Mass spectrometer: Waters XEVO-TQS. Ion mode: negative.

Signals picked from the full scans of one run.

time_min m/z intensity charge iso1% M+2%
8.46 276.608 9.4e6 - - -
8.46 253.300 8.4e6 - - -
8.46 183.118 7.4e6 - - -
8.46 393.140 7.3e6 - - -
8.46 378.990 5.9e6 - - -
8.50 410.491 9.4e6 - - -
8.50 379.054 7.0e6 - - -
8.50 182.990 6.6e6 - - -
8.53 461.584 6.3e6 - - -
8.56 224.357 9.2e6 - - -
8.56 424.257 8.4e6 - - -
8.56 159.361 8.0e6 - - -
8.56 182.670 7.7e6 - - -
8.56 424.193 7.5e6 - - -
8.56 183.054 7.4e6 - - -
8.56 164.676 6.9e6 - - -
8.60 265.082 8.1e6 - - -
8.60 265.274 7.9e6 - - -
8.63 393.268 8.2e6 - - -
8.63 182.606 7.8e6 - - -
8.63 264.826 7.1e6 - - -
8.63 164.996 6.7e6 - - -
8.67 423.937 7.6e6 - - -
8.67 155.262 6.6e6 - - -
8.70 393.076 7.6e6 - - -
8.70 395.637 7.3e6 - - -
8.70 265.210 6.6e6 - - -
8.70 423.809 6.5e6 - - -
8.70 410.555 6.5e6 - - -
8.73 135.859 9.3e6 - - -
8.73 409.659 8.1e6 - - -
8.73 264.890 7.1e6 - - -
8.73 136.371 6.2e6 - - -
8.77 340.830 9.6e6 - - -
8.77 135.667 7.9e6 - - -
8.77 491.419 6.4e6 - - -
8.77 313.553 6.3e6 - - -
8.77 423.745 5.5e6 - - -
8.77 265.402 5.3e6 - - -
8.80 126.957 1.0e7 - - -
8.80 136.051 9.6e6 - - -
8.80 424.129 8.2e6 - - -
8.80 298.506 7.3e6 - - -
8.84 340.702 9.7e6 - - -
8.84 249.778 9.5e6 - - -
8.84 135.603 7.8e6 - - -
8.84 424.001 7.3e6 - - -
8.87 249.714 8.6e6 - - -
8.87 396.470 7.8e6 - - -
8.87 340.766 7.4e6 - - -
8.87 119.593 6.9e6 - - -
8.90 327.512 9.5e6 - - -
8.90 136.115 9.2e6 - - -
8.90 120.169 6.8e6 - - -
8.94 160.065 9.8e6 - - -
8.94 127.085 9.6e6 - - -
8.94 126.893 9.2e6 - - -
8.94 119.913 8.7e6 - - -
8.94 126.637 8.3e6 - - -
8.94 182.734 8.2e6 - - -
8.94 127.149 8.2e6 - - -
8.94 226.342 7.3e6 - - -
8.94 126.509 6.8e6 - - -
8.94 136.243 5.7e6 - - -
8.97 126.765 9.4e6 - - -
8.97 135.795 9.0e6 - - -
8.97 127.021 8.6e6 - - -
8.97 249.842 8.3e6 - - -
8.97 119.977 7.9e6 - - -
8.97 247.281 7.7e6 - - -
8.97 126.573 7.7e6 - - -
8.97 119.849 7.0e6 - - -
8.97 226.406 6.9e6 - - -
8.97 322.838 5.5e6 - - -
9.01 249.906 9.8e6 - - -
9.01 62.339 9.4e6 - - -
9.01 298.442 9.0e6 - - -
9.01 226.534 8.9e6 - - -
9.01 340.958 8.9e6 - - -
9.01 119.721 6.7e6 - - -
9.01 224.293 5.5e6 - - -
9.04 126.701 1.0e7 - - -
9.04 298.378 9.7e6 - - -
9.04 135.987 9.3e6 - - -
9.04 126.829 9.3e6 - - -
9.04 182.926 8.6e6 - - -
9.04 182.862 8.5e6 - - -
9.04 250.034 8.3e6 - - -
9.04 249.970 8.3e6 - - -
9.04 313.489 8.1e6 - - -
9.04 179.340 7.6e6 - - -
9.04 424.065 7.3e6 - - -
9.04 136.179 7.0e6 - - -
9.04 120.041 7.0e6 - - -
9.04 227.110 6.5e6 - - -
9.04 491.355 6.3e6 - - -
9.07 700.127 9.5e6 - - -
9.07 135.731 9.1e6 - - -
9.07 249.650 9.1e6 - - -
9.07 135.923 8.9e6 - - -
9.07 249.522 8.9e6 - - -
9.07 248.177 8.7e6 - - -
9.07 61.379 8.5e6 - - -
9.07 119.785 7.2e6 - - -
9.07 136.307 7.1e6 - - -
9.11 699.807 9.8e6 - - -
9.11 700.191 9.5e6 - - -
9.11 700.576 8.7e6 - - -
9.11 700.063 8.6e6 - - -
9.11 700.384 8.6e6 - - -
9.11 700.512 7.8e6 - - -
9.11 805.438 6.6e6 - - -
9.11 147.258 6.3e6 - - -
9.14 700.255 9.9e6 - - -
9.14 700.448 7.7e6 - - -
9.14 805.310 5.6e6 - - -
9.18 255.221 9.1e6 - - -
9.24 221.796 9.6e6 - - -
9.24 221.924 9.4e6 - - -
9.24 221.732 9.3e6 - - -
9.24 221.604 8.2e6 - - -
9.24 221.540 8.2e6 - - -
9.24 221.988 7.6e6 - - -
9.24 221.411 6.8e6 - - -
9.24 221.475 6.4e6 - - -
9.24 222.052 5.3e6 - - -
9.28 254.068 8.5e6 - - -
9.28 254.132 7.2e6 - - -
9.31 137.139 9.0e6 - - -
9.31 253.300 8.7e6 - - -
9.31 257.270 8.6e6 - - -
9.31 253.236 7.8e6 - - -
9.31 278.657 7.1e6 - - -
9.31 258.102 6.8e6 - - -
9.31 132.273 6.7e6 - - -
9.31 278.849 6.6e6 - - -
9.31 278.593 6.6e6 - - -
9.31 278.721 6.5e6 - - -
9.31 135.282 6.4e6 - - -
9.31 278.785 6.3e6 - - -
9.31 276.736 6.2e6 - - -
9.31 278.401 5.9e6 - - -
9.31 276.800 5.8e6 - - -
9.31 278.977 5.7e6 - - -
9.31 276.480 5.6e6 - - -
9.31 276.928 5.0e6 - - -
9.31 276.544 4.9e6 - - -
9.31 278.465 4.8e6 - - -
9.31 278.337 4.7e6 - - -
9.31 133.297 4.6e6 - - -
9.31 136.307 4.6e6 - - -
9.31 276.672 4.4e6 - - -
9.31 278.913 4.3e6 - - -
9.31 279.041 4.0e6 - - -
9.31 259.319 3.9e6 - - -
9.31 278.529 3.9e6 - - -
9.35 136.435 1.0e7 - - -
9.35 236.780 9.8e6 - - -
9.35 236.972 9.5e6 - - -
9.35 236.908 9.3e6 - - -
9.35 235.179 9.2e6 - - -
9.35 230.248 8.9e6 - - -
9.35 147.258 7.8e6 - - -
9.35 236.267 7.3e6 - - -
9.35 191.123 6.7e6 - - -
9.35 304.397 6.6e6 - - -
9.35 146.425 6.1e6 - - -
9.35 233.258 4.8e6 - - -
9.35 330.585 4.5e6 - - -
9.35 98.715 4.3e6 - - -
9.35 98.587 4.1e6 - - -
9.35 234.154 3.5e6 - - -
9.35 259.447 3.1e6 - - -
9.38 190.803 7.0e6 - - -
9.38 190.739 6.8e6 - - -
9.38 190.931 6.6e6 - - -
9.38 190.867 6.5e6 - - -
9.38 191.059 6.4e6 - - -
9.38 190.675 6.3e6 - - -
9.38 161.602 6.2e6 - - -
9.38 190.547 5.3e6 - - -
9.38 161.858 5.2e6 - - -
9.38 161.730 5.1e6 - - -
9.38 98.972 5.0e6 - - -
9.38 161.666 4.9e6 - - -
9.38 161.538 4.9e6 - - -
9.38 259.895 4.7e6 - - -
9.38 259.575 4.6e6 - - -
9.38 98.651 4.5e6 - - -
9.38 161.986 4.3e6 - - -
9.38 259.959 4.3e6 - - -
9.38 161.474 4.2e6 - - -
9.38 161.794 4.2e6 - - -
9.38 147.322 3.6e6 - - -
9.38 259.831 3.1e6 - - -
9.38 260.023 3.0e6 - - -
9.41 161.922 5.0e6 - - -
9.41 259.511 4.4e6 - - -
9.41 259.383 4.4e6 - - -
9.41 259.767 3.1e6 - - -
